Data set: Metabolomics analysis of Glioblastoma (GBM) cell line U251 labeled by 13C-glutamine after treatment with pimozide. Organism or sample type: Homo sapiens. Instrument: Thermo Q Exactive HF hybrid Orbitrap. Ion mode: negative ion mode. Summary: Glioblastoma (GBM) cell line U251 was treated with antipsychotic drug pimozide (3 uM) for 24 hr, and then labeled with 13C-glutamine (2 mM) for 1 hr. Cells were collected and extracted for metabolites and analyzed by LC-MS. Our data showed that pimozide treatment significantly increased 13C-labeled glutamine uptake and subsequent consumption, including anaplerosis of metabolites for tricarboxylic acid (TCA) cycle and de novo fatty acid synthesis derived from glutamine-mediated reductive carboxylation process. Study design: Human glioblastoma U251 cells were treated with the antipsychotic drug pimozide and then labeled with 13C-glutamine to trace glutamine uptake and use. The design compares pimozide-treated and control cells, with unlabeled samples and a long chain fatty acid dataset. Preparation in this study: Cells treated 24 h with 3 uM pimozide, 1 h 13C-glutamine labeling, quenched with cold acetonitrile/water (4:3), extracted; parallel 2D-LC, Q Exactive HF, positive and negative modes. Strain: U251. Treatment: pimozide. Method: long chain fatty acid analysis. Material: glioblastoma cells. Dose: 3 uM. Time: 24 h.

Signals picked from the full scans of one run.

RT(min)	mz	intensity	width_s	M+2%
10.57	581.184	1.4e5	3	-
10.57	499.165	1.2e5	9	-
10.57	715.040	8.6e4	7	-
10.58	288.941	1.2e5	3	-
10.58	435.297	9.7e4	3	-
10.58	267.197	5.4e5	4	-
10.58	421.281	1.0e5	3	-
10.58	449.135	1.0e5	6	-
10.58	286.944	1.3e5	3	-
10.58	668.194	1.9e5	4	-
10.58	433.280	1.1e5	4	-
10.59	687.278	4.3e5	4	-
10.59	590.251	3.4e5	4	-
10.59	249.078	2.1e5	25	-
10.59	702.296	1.9e5	4	-
10.59	432.279	1.6e5	5	-
10.59	636.390	2.1e5	2	-
10.59	216.854	2.0e5	5	-
10.59	701.294	5.3e5	4	-
10.59	688.281	1.6e5	4	-
10.59	669.197	9.5e4	3	-
10.60	360.221	6.3e5	3	-
10.60	628.363	5.6e5	3	-
10.60	405.230	9.5e4	3	-
10.60	374.140	5.4e5	4	-
10.60	464.279	1.1e5	3	-
10.61	184.956	1.1e5	3	-
10.61	185.120	1.0e5	3	-
10.61	318.092	9.3e4	3	-
10.62	552.203	6.9e5	2	15
10.62	263.165	1.7e5	3	-
10.62	584.395	8.8e4	2	-
10.62	317.089	5.1e5	3	-
10.62	534.281	3.8e5	3	-
10.62	285.244	9.5e4	4	-
10.62	558.283	9.1e4	4	-
10.62	570.376	1.2e5	2	-
10.62	249.150	1.1e5	5	-
10.62	697.049	9.1e4	10	-
10.63	502.294	4.3e5	3	-
